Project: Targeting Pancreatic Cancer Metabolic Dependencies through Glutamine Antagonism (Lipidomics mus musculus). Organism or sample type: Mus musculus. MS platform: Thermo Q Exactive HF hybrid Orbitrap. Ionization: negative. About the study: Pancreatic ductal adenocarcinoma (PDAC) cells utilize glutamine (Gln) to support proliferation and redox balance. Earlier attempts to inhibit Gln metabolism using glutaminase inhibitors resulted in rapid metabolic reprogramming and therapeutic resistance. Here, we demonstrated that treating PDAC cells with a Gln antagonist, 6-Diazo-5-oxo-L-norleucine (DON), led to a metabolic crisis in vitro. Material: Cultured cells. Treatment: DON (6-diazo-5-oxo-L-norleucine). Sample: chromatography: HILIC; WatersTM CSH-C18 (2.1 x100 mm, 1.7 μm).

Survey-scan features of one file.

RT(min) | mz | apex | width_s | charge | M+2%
1.35 | 526.9175 | 3.8e4 | 7 | - | -
1.35 | 594.9055 | 3.3e4 | 5 | - | -
1.35 | 714.9068 | 3.1e4 | 5 | - | -
1.35 | 398.9508 | 3.1e4 | 9 | - | -
1.35 | 894.8869 | 3.0e4 | 7 | - | -
1.35 | 662.8932 | 2.9e4 | 5 | - | -
1.35 | 780.9357 | 2.5e4 | 9 | - | -
1.35 | 812.8841 | 2.4e4 | 5 | - | -
1.35 | 698.9327 | 1.9e4 | 9 | - | -
1.35 | 458.9303 | 1.7e4 | 10 | - | -
1.35 | 774.8874 | 1.7e4 | 9 | - | -
1.35 | 414.9251 | 1.6e4 | 4 | - | -
1.35 | 616.9295 | 1.4e4 | 7 | - | -
1.35 | 512.9020 | 1.4e4 | 5 | - | -
1.35 | 692.8845 | 1.2e4 | 9 | - | -
1.35 | 482.9125 | 1.1e4 | 5 | - | -
1.35 | 406.1419 | 8.5e3 | 35 | - | -
1.35 | 648.8775 | 7.8e3 | 4 | - | -
1.37 | 552.9295 | 1.3e4 | 4 | - | -
1.39 | 411.1604 | 5.5e4 | 11 | 1 | -
1.39 | 393.1246 | 7.2e3 | 27 | - | -
1.39 | 418.9234 | 6.5e3 | 16 | - | -
1.39 | 470.9256 | 6.3e3 | 4 | - | -
1.44 | 407.1401 | 2.2e4 | 43 | - | -
1.44 | 404.1870 | 1.7e4 | 11 | - | -
1.44 | 413.2450 | 6.5e3 | 7 | - | -
1.44 | 392.1332 | 6.1e3 | 11 | - | -
1.46 | 354.9476 | 3.7e4 | 5 | 1 | -
1.46 | 398.8813 | 1.6e4 | 5 | - | -
1.48 | 397.1082 | 1.5e4 | 20 | 1 | -
1.48 | 455.2558 | 9.5e3 | 8 | - | -
1.48 | 466.3540 | 7.6e3 | 7 | - | -
1.50 | 376.0433 | 6.7e3 | 44 | - | -
1.52 | 378.1536 | 1.2e4 | 8 | - | -
1.52 | 420.2508 | 8.5e3 | 8 | 1 | -
1.52 | 375.1789 | 7.4e3 | 8 | - | -
1.52 | 361.1635 | 7.0e3 | 8 | - | -
1.55 | 374.2451 | 5.4e4 | 8 | 1 | -
1.55 | 437.2408 | 1.1e4 | 8 | - | -
1.55 | 434.2663 | 8.2e3 | 7 | - | -
1.55 | 553.8755 | 7.9e3 | 10 | - | -
1.57 | 382.1308 | 5.8e4 | 9 | 1 | 5
1.57 | 365.1404 | 3.7e4 | 9 | 1 | -
1.57 | 355.1118 | 2.2e4 | 9 | 1 | 36
1.57 | 501.1348 | 1.7e4 | 20 | 1 | -
1.57 | 447.1439 | 1.3e4 | 16 | - | -
1.57 | 417.1027 | 1.3e4 | 9 | 1 | -
1.57 | 409.1667 | 9.5e3 | 17 | 1 | -
1.59 | 477.2682 | 1.9e4 | 9 | 1 | -
1.59 | 515.1312 | 5.9e3 | 9 | - | -
1.61 | 409.1083 | 6.9e3 | 8 | - | -
1.63 | 362.1622 | 2.8e4 | 12 | 1 | -
1.63 | 593.2738 | 1.1e4 | 9 | 1 | -
1.63 | 397.1337 | 1.0e4 | 10 | - | -
1.63 | 427.1749 | 1.0e4 | 14 | 1 | -
1.63 | 509.1777 | 6.0e3 | 17 | - | -
1.65 | 643.2898 | 8.0e3 | 8 | - | -
1.65 | 494.3854 | 6.9e3 | 7 | 1 | -
1.68 | 611.3426 | 1.1e4 | 7 | 1 | -
1.68 | 564.2616 | 8.7e3 | 9 | 1 | -
1.68 | 453.1001 | 8.0e3 | 9 | - | -
1.70 | 369.1273 | 6.7e4 | 9 | 1 | 35
1.70 | 431.1181 | 4.6e4 | 9 | 1 | 8
1.70 | 461.1595 | 4.5e4 | 9 | 1 | 5
1.70 | 645.3272 | 3.2e4 | 7 | 1 | -
1.70 | 359.1879 | 2.9e4 | 17 | 1 | -
1.70 | 543.1625 | 2.6e4 | 18 | 1 | -
1.70 | 569.2736 | 2.4e4 | 9 | 1 | -
1.70 | 423.1825 | 1.8e4 | 9 | 1 | -
1.70 | 529.1468 | 1.6e4 | 10 | 1 | -
1.70 | 451.1305 | 1.3e4 | 9 | 1 | 40
1.70 | 431.1273 | 7.9e3 | 9 | - | -
1.70 | 519.1178 | 7.5e3 | 8 | - | -
1.70 | 469.1579 | 7.3e3 | 13 | - | -
1.70 | 623.3450 | 6.9e3 | 7 | 1 | -
1.70 | 693.1535 | 6.3e3 | 9 | - | -
1.70 | 538.0777 | 6.2e3 | 9 | 1 | -
1.70 | 727.3306 | 6.2e3 | 7 | 1 | -
1.70 | 371.0659 | 6.1e3 | 9 | - | -
1.72 | 619.2895 | 3.7e4 | 9 | 1 | 8
1.72 | 441.1907 | 1.3e4 | 14 | - | -
1.72 | 478.1494 | 1.1e4 | 9 | 1 | -
1.72 | 611.1502 | 9.9e3 | 10 | 1 | -
1.72 | 625.3583 | 8.7e3 | 7 | 1 | -
1.72 | 454.1049 | 8.3e3 | 9 | - | -
1.72 | 535.1031 | 8.3e3 | 10 | 1 | -
1.72 | 516.0956 | 6.2e3 | 10 | - | -
1.74 | 555.2731 | 1.6e4 | 9 | 1 | -
1.74 | 481.2574 | 1.2e4 | 10 | 1 | -
1.74 | 411.1495 | 7.2e3 | 13 | - | -
1.74 | 511.0584 | 6.6e3 | 10 | - | -
1.76 | 373.2030 | 2.6e4 | 21 | 1 | -
1.76 | 376.1776 | 2.3e4 | 13 | 1 | -
1.79 | 595.2896 | 1.7e4 | 10 | 1 | -
1.81 | 593.1613 | 2.2e4 | 9 | 1 | -
1.83 | 382.2753 | 1.0e4 | 8 | 1 | -
1.85 | 388.1557 | 2.2e4 | 9 | 1 | -
1.85 | 390.3228 | 1.1e4 | 9 | 1 | -
1.85 | 639.3740 | 6.3e3 | 9 | 1 | -
1.87 | 445.1338 | 5.5e4 | 9 | 1 | 8
1.87 | 475.1749 | 5.4e4 | 10 | 1 | 6
1.87 | 673.3585 | 4.1e4 | 8 | 1 | 7
1.87 | 625.1659 | 1.3e4 | 21 | 1 | -
1.87 | 437.1980 | 1.2e4 | 10 | 1 | -
1.87 | 651.3765 | 1.1e4 | 7 | 1 | -
1.87 | 755.3617 | 1.1e4 | 7 | 1 | -
1.87 | 468.1204 | 1.1e4 | 10 | 1 | 34
1.87 | 467.1157 | 8.6e3 | 10 | - | -
1.87 | 507.2728 | 8.6e3 | 9 | - | -
1.87 | 530.1113 | 8.1e3 | 9 | - | -
1.87 | 525.0743 | 7.8e3 | 9 | 1 | 41
1.87 | 423.1521 | 7.6e3 | 10 | - | -
1.87 | 560.1526 | 6.8e3 | 10 | - | -
1.87 | 376.3070 | 6.7e3 | 7 | - | -
1.87 | 503.0925 | 6.6e3 | 12 | 1 | 39
1.87 | 574.1686 | 6.5e3 | 9 | - | -
1.87 | 615.1371 | 6.3e3 | 10 | - | -
1.87 | 495.1397 | 5.9e3 | 10 | - | -
1.89 | 489.1906 | 4.7e4 | 10 | 1 | 7
1.89 | 557.1781 | 2.8e4 | 12 | 1 | -
1.89 | 465.1459 | 1.5e4 | 10 | 1 | 41
1.89 | 492.1651 | 1.3e4 | 10 | 1 | -
1.89 | 445.1432 | 1.1e4 | 10 | 1 | 16
1.89 | 483.1736 | 8.6e3 | 10 | 1 | -
1.89 | 533.1336 | 8.6e3 | 12 | 1 | -
1.89 | 653.3901 | 8.1e3 | 8 | 1 | -
1.89 | 552.0934 | 6.4e3 | 10 | - | -
1.92 | 387.2188 | 1.9e4 | 10 | 1 | -
1.92 | 639.1817 | 1.4e4 | 10 | 1 | -
1.92 | 549.1188 | 9.9e3 | 10 | 1 | -
1.92 | 455.2063 | 8.8e3 | 18 | - | -
1.92 | 363.1743 | 8.8e3 | 9 | - | -
1.92 | 423.1616 | 8.1e3 | 10 | - | -
1.92 | 547.1495 | 8.0e3 | 10 | 1 | 50
1.92 | 707.1693 | 5.9e3 | 12 | - | -
1.94 | 390.1933 | 1.7e4 | 10 | 1 | -
1.96 | 381.2799 | 3.6e4 | 8 | 1 | -
1.98 | 381.1132 | 1.8e4 | 17 | - | -
2.00 | 485.2825 | 1.7e4 | 10 | 1 | -
2.00 | 382.1165 | 7.8e3 | 14 | - | -
2.00 | 532.9251 | 7.2e3 | 10 | - | -
2.02 | 428.2759 | 6.8e4 | 9 | 1 | -
2.02 | 491.3589 | 2.5e4 | 8 | 1 | -
2.02 | 463.3276 | 2.4e4 | 9 | - | -
2.02 | 441.2964 | 2.3e4 | 5 | - | -
2.02 | 550.2430 | 2.2e4 | 9 | 1 | -
2.02 | 494.9696 | 1.6e4 | 16 | - | -
2.02 | 698.9112 | 1.5e4 | 13 | - | -
2.02 | 437.0792 | 1.5e4 | 8 | - | -
2.02 | 366.9932 | 1.3e4 | 12 | - | -
2.02 | 439.2811 | 1.2e4 | 6 | - | -
2.02 | 350.9356 | 1.1e4 | 40 | - | -
2.02 | 387.0260 | 9.9e3 | 9 | - | -
2.02 | 447.0636 | 9.8e3 | 9 | - | -
2.02 | 393.2853 | 9.2e3 | 12 | - | -
2.02 | 536.2272 | 9.1e3 | 9 | - | -
2.02 | 374.2384 | 9.1e3 | 8 | - | -
2.02 | 460.2832 | 7.4e3 | 8 | - | -
2.02 | 421.3290 | 7.2e3 | 8 | - | -
2.02 | 671.5040 | 7.0e3 | 6 | - | -
2.02 | 632.2459 | 6.5e3 | 8 | - | -
2.02 | 376.2356 | 6.2e3 | 9 | - | -
2.02 | 482.9857 | 6.1e3 | 13 | - | -
2.05 | 411.2862 | 6.9e4 | 8 | 1 | -
2.05 | 425.3016 | 5.0e4 | 8 | 1 | -
2.05 | 455.3122 | 4.2e4 | 5 | 1 | -
2.05 | 438.3223 | 3.7e4 | 5 | 1 | -
2.05 | 424.3064 | 1.9e4 | 5 | - | -
2.05 | 640.4947 | 1.8e4 | 5 | 1 | -
2.05 | 401.2573 | 1.7e4 | 8 | - | -
2.05 | 452.3376 | 1.7e4 | 5 | - | -
2.05 | 757.6102 | 1.7e4 | 6 | - | -
2.05 | 553.8749 | 1.5e4 | 10 | - | -
2.05 | 626.4791 | 1.5e4 | 8 | - | -
2.05 | 771.6254 | 1.3e4 | 5 | - | -
2.05 | 358.1510 | 1.3e4 | 9 | - | -
2.05 | 463.2482 | 1.1e4 | 8 | - | -
2.05 | 433.3350 | 1.1e4 | 10 | 1 | -
2.05 | 460.2737 | 1.1e4 | 8 | - | -
2.05 | 539.8593 | 1.1e4 | 22 | - | -
2.05 | 831.5541 | 1.1e4 | 5 | - | -
2.05 | 654.5141 | 9.8e3 | 5 | - | -
2.05 | 476.3488 | 9.7e3 | 5 | - | -
2.05 | 419.3199 | 9.7e3 | 9 | - | -
2.05 | 564.2588 | 9.5e3 | 10 | - | -
2.05 | 913.5577 | 9.1e3 | 5 | - | -
2.05 | 468.3329 | 8.6e3 | 5 | - | -
2.05 | 371.0656 | 8.0e3 | 9 | - | -
2.05 | 376.2255 | 7.4e3 | 10 | - | -
2.05 | 480.3329 | 7.0e3 | 5 | - | -
2.05 | 700.9080 | 6.9e3 | 12 | - | -
2.05 | 739.4432 | 6.9e3 | 9 | - | -
2.05 | 668.5295 | 6.8e3 | 8 | - | -
2.05 | 436.3064 | 6.8e3 | 6 | - | -
2.05 | 521.2750 | 6.6e3 | 8 | - | -
2.05 | 525.8434 | 6.3e3 | 13 | - | -
2.05 | 785.6418 | 6.1e3 | 6 | - | -
2.05 | 381.0091 | 6.0e3 | 13 | - | -
2.05 | 609.9017 | 6.0e3 | 12 | - | -
2.07 | 702.5137 | 4.3e4 | 7 | 1 | -
